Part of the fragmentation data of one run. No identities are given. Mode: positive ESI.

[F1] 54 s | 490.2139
77.9727 8
110.0724 15
127.0579 9
129.0661 18
129.0984 14
133.0598 15
141.1017 19
156.0754 13
171.0761 15
171.1207 9
173.0600 10
189.0884 31
190.0930 8
203.1023 100
204.1077 19
217.0826 72
218.0841 16
227.0661 8
228.1102 8
228.1375 8
230.1446 8
238.1721 8
241.0801 10
242.1153 14
244.0942 8
245.0768 22
270.1006 10
288.1186 10

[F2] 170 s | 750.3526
147.0738 32
165.1057 40
187.1057 100
202.0803 33
217.0826 58
244.1288 62
245.1278 52
258.1021 69
260.1219 31
274.0957 33
276.1402 30
285.1183 61
303.1237 60
310.1028 30
343.1584 47
345.1415 46
351.1326 43
384.1887 47
429.1580 47
444.2060 31
493.1981 30
501.1316 29
510.2192 46
511.2111 41
528.2258 43
565.2342 33
614.3499 32
748.3401 32

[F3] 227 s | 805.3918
195.1130 6
231.1143 6
245.1254 5
279.1136 7
323.1728 5
331.1609 10
332.1638 6
378.1826 5
428.2142 100
429.2179 30
430.2267 6
475.2387 5
527.2822 77
528.2845 20
529.2863 6
575.2812 14
576.2835 5
805.3919 31

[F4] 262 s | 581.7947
86.0591 13
116.0687 12
129.0983 12
133.1020 12
136.1141 12
171.1462 12
179.8683 13
187.0926 12
199.1452 18
211.1460 12
229.1514 27
256.1709 12
336.7113 12
394.6730 14
413.7358 12
446.0779 12
472.1909 15
498.3141 17
507.7433 14
520.7446 15
521.7432 14
532.2662 24
532.7607 16
534.7507 12
542.2776 12
573.2993 15
580.2704 14
581.7928 100

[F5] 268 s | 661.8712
84.0790 9
116.0732 11
131.0688 8
131.1189 9
136.0777 9
143.1135 10
215.1379 12
229.1548 24
230.1125 8
242.1597 8
244.1240 20
245.1133 100
246.1178 10
339.2087 8
339.6656 9
345.7157 9
397.2443 14
474.9732 8
484.2899 11
492.2494 8
496.3160 14
526.1760 11
556.8430 8
563.2740 9
573.3171 9
577.7511 8
583.3265 25
659.3261 10

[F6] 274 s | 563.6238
116.0735 39
119.0806 24
120.0797 24
130.0490 28
171.1503 100
181.1319 26
185.0943 25
195.0748 55
197.1242 26
199.1064 68
213.0930 26
214.0925 26
229.1521 29
230.1121 63
284.8016 24
344.1833 43
383.2307 42
384.2353 26
402.1765 27
418.7047 27
442.1659 29
442.2244 26
464.7224 26
507.7290 89
508.2349 58
537.2784 26
541.3502 25
552.2803 26

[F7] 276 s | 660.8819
155.0803 7
169.1323 7
197.1284 8
199.1067 10
227.1007 41
229.1524 7
230.1139 9
245.1151 15
247.1300 12
295.1958 9
296.1926 17
326.1717 8
327.1818 6
344.1803 100
345.1807 22
354.7336 7
367.2651 7
375.2278 6
395.2627 15
396.2670 8
425.7713 8
442.2448 7
454.2296 7
472.2464 8
486.2751 8
492.3267 8
583.3221 21
584.3281 17

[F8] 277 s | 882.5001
344.1825 100
345.1835 21
444.2506 17
473.2356 9
557.3495 10
569.2579 10
573.2585 9
583.3193 12
598.3536 9
610.3757 11
647.9535 9
662.3428 11
664.2474 10
682.3317 10
682.3909 13
698.8762 10
723.4137 9
739.4402 28
740.4495 11
741.4374 10
814.2811 10
820.4880 17
821.4935 16
827.4204 10
838.4999 62
839.5138 36
840.5139 11
848.3368 10

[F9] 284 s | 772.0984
101.0684 14
117.0771 15
118.0838 14
199.1023 24
227.0997 30
228.1246 16
229.1180 15
242.1502 15
244.1212 18
246.1293 16
252.1358 14
287.1635 17
296.1908 32
334.1799 14
342.1851 20
344.1797 100
356.1918 26
425.2753 28
486.2691 15
568.2885 15
583.3176 42
584.3237 14
597.8165 15
642.2253 15
646.3730 18
663.3802 22
695.9965 15
763.7057 14

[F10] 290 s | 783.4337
227.1012 32
242.1514 24
248.2631 9
267.1035 8
270.1443 12
296.1953 9
306.8234 9
326.1717 11
344.1821 100
345.1836 37
346.1873 10
362.1951 9
390.1894 21
391.1850 11
395.2748 10
396.2617 9
408.7217 9
455.2667 19
472.2367 16
517.2976 14
562.7932 9
583.3253 40
584.3231 17
613.3117 12
638.3485 9
639.3525 11
653.3744 11
682.3818 11

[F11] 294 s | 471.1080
85.0680 13
88.0419 11
102.1066 13
110.0786 11
115.0464 11
120.0822 11
131.0004 10
156.0026 12
202.1028 18
213.0057 10
221.9259 11
224.1109 11
226.9740 11
247.0477 100
248.0511 20
256.9257 11
258.2913 13
268.1536 11
270.1300 13
270.3293 11
277.1506 11
283.0494 14
308.9857 11
313.9712 15
324.2157 13
349.0499 11
371.2218 15
429.2771 12

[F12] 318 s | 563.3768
110.0681 13
136.0724 12
162.1071 16
171.0062 10
196.0843 18
214.0689 11
222.0029 11
228.1074 10
274.9740 14
281.1095 13
302.9735 12
308.0430 13
308.1930 11
324.1838 10
328.1722 13
330.1125 11
351.1067 12
356.9867 14
357.9715 13
360.0544 10
362.0980 13
376.2257 11
411.1765 11
413.2833 11
455.2738 10
456.8404 12
492.8711 13
563.3735 100

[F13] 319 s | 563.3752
132.1016 14
136.0723 11
151.0028 15
165.0384 14
166.9747 13
171.0633 14
175.0329 16
176.0654 11
182.1121 13
183.1464 12
258.9464 11
278.9105 12
279.0466 11
287.9565 14
289.0742 12
321.1123 11
325.1503 11
326.1763 14
335.0026 12
342.8895 11
358.2119 12
398.7234 14
401.4192 17
444.9868 11
466.9440 11
549.1801 12
554.3492 11
563.3763 100

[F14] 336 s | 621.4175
112.9905 12
132.0036 14
135.0310 10
175.1357 10
227.1269 12
229.1476 11
242.1710 9
260.1222 10
330.9765 12
339.0825 16
347.2141 9
358.8712 14
377.0014 12
391.9571 10
393.9511 12
402.2248 9
421.1161 13
424.0011 12
439.1069 14
451.9928 16
455.9701 10
483.0264 18
488.3405 10
504.4218 11
575.5885 11
597.3233 10
619.3372 10
621.4167 100

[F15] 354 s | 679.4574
115.0323 10
309.2896 10
317.0465 10
320.9449 10
341.0184 9
357.0165 9
358.8820 13
385.8215 12
397.2917 11
406.3532 11
413.9582 13
419.2288 11
428.7497 12
450.9995 10
455.0021 11
456.7635 12
474.9638 10
498.2741 10
511.8192 11
517.0314 12
518.4381 11
534.3737 11
537.4387 11
547.0858 10
548.9240 12
566.0460 11
643.0636 11
679.4608 100

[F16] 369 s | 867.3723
437.1882 11
453.1672 100
454.1684 17
455.1674 10
456.1725 6

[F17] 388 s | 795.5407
135.0286 12
148.0688 14
158.0202 11
327.0064 12
350.2803 11
432.7811 11
457.7841 13
474.1760 10
483.3363 10
484.8891 13
500.9182 10
513.1472 11
516.7606 13
533.1663 12
536.9921 10
606.7366 15
606.9962 12
607.5693 12
627.7507 14
656.4975 17
660.4611 10
693.8818 12
694.9871 11
734.0182 12
740.3224 10
746.0018 12
771.9877 10
795.5358 100

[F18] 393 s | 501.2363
82.9435 12
131.8299 10
146.9750 12
164.9290 12
176.0655 12
197.0960 10
256.9607 11
259.0842 10
279.0634 13
280.1171 11
298.1005 13
301.1837 12
317.1470 33
318.1413 10
332.1164 12
335.1545 100
336.1547 25
342.2384 12
353.1665 52
354.1647 44
355.1673 14
357.1670 10
358.2385 12
369.0383 18
403.9845 12
409.1915 69
410.2003 19
441.3630 12

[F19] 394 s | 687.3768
103.0509 12
177.0111 10
186.9921 11
229.1564 14
269.1049 11
272.1922 12
291.0753 13
296.1541 14
302.1850 15
310.9947 11
314.6654 11
316.0351 11
317.1402 13
318.1598 11
332.3121 11
335.1526 20
335.1957 12
353.1565 13
380.9019 10
409.1869 100
410.1934 35
410.2538 12
411.1817 11
411.2489 11
485.0027 12
539.0070 11
625.3124 12
685.1277 11

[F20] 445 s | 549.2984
104.9906 9
119.9603 9
131.0096 9
145.0630 12
186.9514 7
195.0252 9
215.1086 11
222.0622 12
233.1102 32
234.1136 9
256.8684 11
285.2242 13
317.6807 14
326.9490 8
338.9844 11
341.2354 7
351.9977 8
360.1036 7
361.0020 7
379.1708 100
379.2472 9
380.1784 31
381.1767 19
393.3791 7
443.7763 9
454.1888 7
488.2613 7
547.3339 8

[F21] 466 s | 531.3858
101.9981 12
119.0800 12
132.9919 10
135.0021 11
136.0515 8
162.9941 9
182.0799 8
194.1571 12
231.0078 9
285.1434 9
286.8950 10
327.1501 7
345.2347 9
354.9799 9
365.1950 8
395.1708 8
405.3361 8
407.2835 8
411.1762 10
412.2451 9
430.3195 11
456.7976 8
467.9241 9
473.4921 11
487.3345 8
491.3626 10
514.3049 12
531.3859 100

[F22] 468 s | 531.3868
91.1029 8
125.9579 12
159.0089 7
164.9263 8
190.0491 10
200.1330 12
211.0894 9
213.0754 10
228.9911 10
232.8396 9
236.1608 11
236.8547 7
296.9930 10
299.0109 7
301.9576 8
325.1973 8
328.0031 10
353.9248 10
355.8910 9
365.2141 13
408.9103 11
421.1812 13
433.0004 8
457.8693 9
475.1853 9
476.7076 10
483.8960 9
531.3870 100

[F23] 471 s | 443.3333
48.0076 12
87.0395 15
114.0964 18
120.0497 10
124.1175 10
134.0190 11
149.0188 15
156.1121 14
177.0987 8
177.1278 13
193.1091 14
198.9932 9
199.1278 8
202.1096 10
228.9794 8
247.0057 8
259.2031 10
261.1334 10
283.2621 6
285.1910 6
297.0414 14
311.2863 10
324.3380 10
340.3215 9
341.3285 15
389.2114 11
399.2348 13
443.3318 100

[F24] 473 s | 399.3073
49.0683 5
142.9467 10
150.1343 8
157.0644 8
176.0653 9
203.0171 11
207.0077 10
220.0078 10
301.0936 9
338.7971 6
387.0287 11
399.3086 100

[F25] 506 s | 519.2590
105.0666 6
138.0530 7
150.1418 8
175.0331 8
192.1376 11
220.1969 6
251.0486 7
252.1431 11
258.8188 10
284.2044 9
298.2173 8
307.1108 13
308.1075 20
308.1791 12
331.0233 7
341.2353 8
363.1679 9
363.2035 8
364.1735 15
381.3444 8
394.8945 6
397.3752 6
470.3269 6
503.2524 7
516.3450 11
517.2895 9
517.3257 8
519.2608 100

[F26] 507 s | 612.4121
117.0893 100
164.9240 47
175.1333 54
184.8997 72
196.8705 57
198.8614 44
229.1479 45
233.1714 47
268.7795 43
285.8797 41
309.2310 49
322.1257 52
328.3205 48
331.0023 61
331.2120 44
360.9422 44
362.7914 51
368.3482 56
373.2672 48
380.2434 66
406.9596 61
442.8395 40
448.2880 41
524.3087 58
563.3785 72
571.6043 46
591.1890 43
610.1851 44

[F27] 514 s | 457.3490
72.0460 8
118.0648 10
142.9423 7
161.9427 10
163.1110 12
186.9487 9
193.1227 9
194.1240 10
206.8994 8
230.9295 7
231.2075 6
255.1318 8
260.0740 7
277.2203 5
292.3148 9
341.7424 4
343.2287 5
363.2794 11
383.3464 7
394.4326 11
398.3747 10
403.3378 6
414.2552 6
419.2212 5
457.3497 100

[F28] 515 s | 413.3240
95.0808 11
123.8430 14
137.0553 14
166.9161 10
184.8900 12
245.0723 5
295.0882 9
312.1356 10
356.2477 10
375.1898 9
398.9823 10
405.9414 6
411.3873 6
411.8182 5
413.3256 100

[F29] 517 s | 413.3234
102.0523 9
116.0537 11
162.9053 7
172.0319 10
184.0741 10
185.0155 6
185.0886 12
227.1146 8
242.1367 10
251.0519 6
312.2158 13
327.0674 9
343.2578 13
352.3406 7
413.3239 100

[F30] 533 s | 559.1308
135.0426 9
151.1594 9
176.0630 7
216.9231 9
224.0634 8
252.8887 8
273.1805 8
274.1243 7
283.7624 7
284.8048 7
287.0098 9
305.8560 7
315.1631 10
335.9680 7
337.8545 6
342.7747 7
344.7773 10
351.1964 7
352.8076 9
357.0642 7
359.0633 7
372.9902 8
385.8181 7
419.0381 7
503.2928 7
505.3374 7
557.3450 6
559.1285 100

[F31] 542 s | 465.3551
124.0420 6
184.8904 10
186.2182 8
191.1064 8
196.0537 8
197.0542 7
219.0567 10
239.1456 7
242.0100 8
245.1062 8
268.7758 12
289.2029 7
306.2250 9
311.2964 7
341.1765 6
353.1846 7
353.2295 18
354.2406 10
368.3589 7
370.1811 9
389.1754 11
399.2479 7
401.3120 7
434.9426 8
445.3661 9
455.4821 9
463.4158 7
465.3553 100

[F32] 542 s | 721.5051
95.0477 13
120.9661 15
184.0705 15
239.2009 17
278.9838 14
320.8562 12
379.8048 15
385.8101 13
421.2627 16
495.2585 19
496.2772 12
551.3347 18
552.3369 11
577.5347 11
579.5535 12
582.8795 16
588.0552 13
606.4870 11
607.3900 28
608.4029 12
658.4311 21
664.4438 17
685.4340 100
686.4555 11
718.3866 12
718.4470 26
719.4517 20
719.5593 13

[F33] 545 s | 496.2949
76.0051 13
107.0482 16
107.9675 12
141.1060 11
180.9977 10
182.9580 9
184.8964 11
193.1610 11
218.1071 6
273.1603 10
284.8109 8
288.9287 9
311.3009 6
325.1680 14
328.2222 9
346.8023 6
357.1440 6
365.6887 6
369.2021 7
414.6620 9
438.2108 14
439.2476 11
484.2757 22
488.9679 9
494.5444 6
496.2921 100

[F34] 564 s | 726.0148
117.0926 5
175.1330 5
186.1205 5
664.4646 6
685.4341 100
686.4377 53
686.5699 4
687.4376 17

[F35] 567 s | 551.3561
91.0554 22
161.0644 20
167.0755 20
168.0762 28
175.0389 19
183.0627 21
184.9508 20
185.0782 18
193.0453 16
226.1332 16
239.0596 17
282.8221 17
293.0936 19
354.1979 20
363.0142 16
366.1457 19
377.1939 24
377.3295 22
386.9590 21
438.2089 22
439.2247 23
440.2328 19
489.2766 19
489.3997 22
491.3336 24
492.3360 19
549.3391 29
551.3480 100

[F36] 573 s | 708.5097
147.1196 10
192.0383 10
260.1892 10
300.8664 11
311.2962 9
444.7481 11
446.7208 9
495.2605 28
496.2810 13
520.8128 11
524.9949 10
551.3292 70
552.3343 45
552.4182 11
553.3350 11
564.4677 12
567.5276 11
607.3882 100
608.3885 44
608.4809 10
609.4053 17
609.4714 10
610.4081 11
641.9301 12
663.4545 38
664.4537 25
703.7664 14
704.5259 14

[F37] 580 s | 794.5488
130.1599 18
131.9991 9
132.1050 15
133.0747 9
137.1554 9
267.2628 9
342.7945 10
399.7848 10
406.3701 9
433.2491 10
490.1613 10
495.2709 13
496.2685 15
551.3311 41
551.5645 10
552.3339 18
554.3786 10
606.7424 9
607.3907 65
608.3906 25
609.3997 13
629.7953 9
662.3687 13
663.4577 100
664.4648 38
665.4592 12
791.4637 9
791.5244 9

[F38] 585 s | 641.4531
97.0995 9
178.1583 9
205.0934 12
244.1346 10
250.1647 11
257.0947 9
260.1288 16
260.8633 9
262.1395 19
278.1396 16
280.1550 12
289.1988 17
293.1719 10
298.1619 18
302.2060 13
310.6654 10
317.1814 19
335.1909 9
355.7560 10
364.3942 10
365.2043 9
380.8362 10
388.2467 9
409.2852 12
418.2530 13
477.3196 100
584.3871 15
641.4475 40

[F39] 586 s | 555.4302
135.1142 19
137.0611 13
147.1198 12
148.1132 23
162.1263 13
181.1238 23
184.8871 17
190.1254 24
208.1538 13
219.8844 14
236.1279 50
252.1241 49
253.1272 18
254.1383 39
255.1414 22
284.8104 20
303.1614 27
331.2261 15
334.1185 14
386.2326 14
391.2815 100
392.2797 30
393.2862 18
463.3176 12
493.2863 14
498.3539 30
552.3257 16
553.3456 16

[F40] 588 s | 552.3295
157.0833 14
158.0354 11
161.0167 12
162.0187 11
167.0599 11
175.1358 10
184.8888 12
189.0193 11
197.8477 10
216.1012 11
237.1304 20
253.1418 10
254.1399 12
301.1382 18
324.3270 10
353.2597 11
363.3706 9
373.6510 12
391.2854 44
413.2668 100
414.2681 37
415.2832 9
464.0370 11
518.0680 10
549.4001 12
550.4537 10
550.6270 34
552.3282 24

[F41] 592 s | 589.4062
80.9461 9
118.1275 9
139.1484 7
189.0147 6
199.1304 100
200.1334 13
202.9836 7
216.9231 8
220.0938 6
229.1205 6
237.1161 6
263.0706 6
263.1576 9
286.1406 7
309.3250 6
310.3067 6
317.3656 8
337.3212 6
361.2515 6
406.2210 6
406.8388 6
413.2698 14
415.4486 9
440.3533 6
459.3340 6
497.3390 6
498.2571 8
587.5394 9

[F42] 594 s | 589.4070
80.9497 9
116.1566 12
120.9267 11
133.9658 12
147.1390 10
160.0785 10
177.0878 8
197.1128 12
198.1188 11
199.1304 100
239.1517 9
244.8467 9
250.1268 10
268.2968 9
286.1411 11
304.1615 11
310.3301 11
333.1716 8
336.9268 10
337.2297 9
353.2182 8
413.2703 20
414.2669 15
414.3307 10
415.2133 14
566.3991 9
587.4670 17
587.5392 15

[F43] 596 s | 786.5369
87.0411 18
117.0912 18
124.0886 29
125.0802 18
157.1044 16
175.1040 19
175.1292 16
184.0700 18
185.0750 18
186.1225 36
210.1113 19
215.1405 35
215.1697 15
226.9565 15
233.1751 21
245.1528 19
287.1846 17
302.2091 16
331.2402 24
339.2843 17
365.3090 17
389.2733 20
448.3944 18
450.3624 18
451.3628 24
778.1360 19
784.5770 21
786.5391 100

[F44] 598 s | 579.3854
86.0942 12
113.0918 10
120.0865 14
156.1714 12
158.0302 10
159.0740 10
181.0808 12
183.0577 11
184.8871 19
196.2095 13
250.9165 15
265.2480 10
321.2051 18
329.2353 12
346.7805 10
386.1927 10
399.9590 12
407.2394 12
421.2462 12
435.2700 11
441.2714 14
467.2658 31
530.3377 11
560.3709 15
571.8787 12
577.1724 12
577.3670 18
579.3830 100

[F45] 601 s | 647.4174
133.0837 14
151.0102 15
179.1067 15
184.8873 13
215.0211 15
222.9963 13
235.1360 18
263.1241 20
299.1827 14
299.2102 14
306.9379 14
346.7918 13
363.1429 15
364.8078 17
405.3056 17
436.9680 14
437.8827 12
441.2295 17
446.7712 15
475.2545 16
479.3239 14
538.3474 13
580.3673 12
584.3971 13
599.4188 14
608.3879 13
645.4889 100
647.4254 50

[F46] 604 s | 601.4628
90.9815 14
137.0738 13
144.0759 9
162.0508 12
177.1144 12
184.8891 9
212.1479 12
253.1607 9
258.1477 11
259.1260 11
266.9865 11
284.8115 9
285.8088 13
295.2144 12
304.1583 12
310.1682 9
323.2609 9
352.1508 11
385.2366 10
387.7730 10
431.2717 12
444.7108 9
557.3993 11
557.4858 12
558.8008 9
598.4462 13
599.4046 10
601.4636 100

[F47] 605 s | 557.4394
82.9490 5
120.0844 4
135.0195 5
162.0465 4
184.8899 4
200.9495 4
202.9043 4
242.0195 5
247.2461 5
268.8118 4
285.8155 4
329.2573 4
335.8150 5
352.8039 6
355.0740 4
389.1914 4
389.3365 4
391.2727 4
432.2315 5
511.4108 4
513.2782 4
515.2933 5
525.6288 4
530.8614 4
554.8745 4
555.3616 4
555.5273 4
557.4382 100

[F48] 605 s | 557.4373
115.0920 7
115.9252 7
148.0663 7
157.0894 7
158.0201 10
158.9636 9
168.0399 8
184.8884 8
209.0177 8
216.9315 9
217.1893 7
218.9094 8
226.9498 7
247.8775 7
260.1667 8
265.0633 8
328.9142 8
400.0344 7
417.1839 8
459.3631 7
497.8836 9
516.2316 7
539.4128 8
554.3352 7
554.8783 11
555.3701 7
555.4357 8
557.4404 100

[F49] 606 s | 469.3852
93.0695 6
121.0994 17
132.1031 7
137.1318 6
149.0621 9
149.1328 6
176.0891 7
180.1350 7
184.8938 6
200.8590 6
212.2316 8
228.1313 6
236.1330 6
248.7578 7
255.2331 6
283.1127 6
284.8098 7
305.3273 7
363.9612 7
412.2894 7
423.2639 8
426.2999 6
426.3328 6
450.4128 7
450.9910 9
466.3600 7
466.5338 6
469.3861 100

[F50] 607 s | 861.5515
219.1725 7
415.1757 67
416.1787 25
417.1716 9
471.2373 87
472.2397 26
473.2424 11
527.2960 100
528.3033 35
529.2985 11
563.2311 19
564.2358 11
581.2401 36
582.2449 9
583.3712 14
584.3828 8
619.2857 15
620.3044 12
637.2946 15
638.2880 13
639.3215 9
675.3620 18
677.3480 11
731.4166 21
732.4085 12
788.4922 9
800.5290 9
861.5533 9

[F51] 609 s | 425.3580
121.0993 4
133.0583 3
170.1621 3
184.8855 9
216.1795 2
301.1422 3
363.6728 3
369.8554 3
381.3039 3
381.3476 2
409.4282 2
410.3055 2
421.4333 2
423.2186 2
423.2867 3
425.3604 100

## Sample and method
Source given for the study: Homo sapiens
Instrument: maXis
Preparation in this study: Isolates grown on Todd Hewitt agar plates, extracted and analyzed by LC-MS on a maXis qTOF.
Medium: Todd Hewitt agar
Material: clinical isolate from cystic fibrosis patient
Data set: CF Strains Todd Hewitt Agar
Keywords: Cystic fibrosis, bacterial isolates
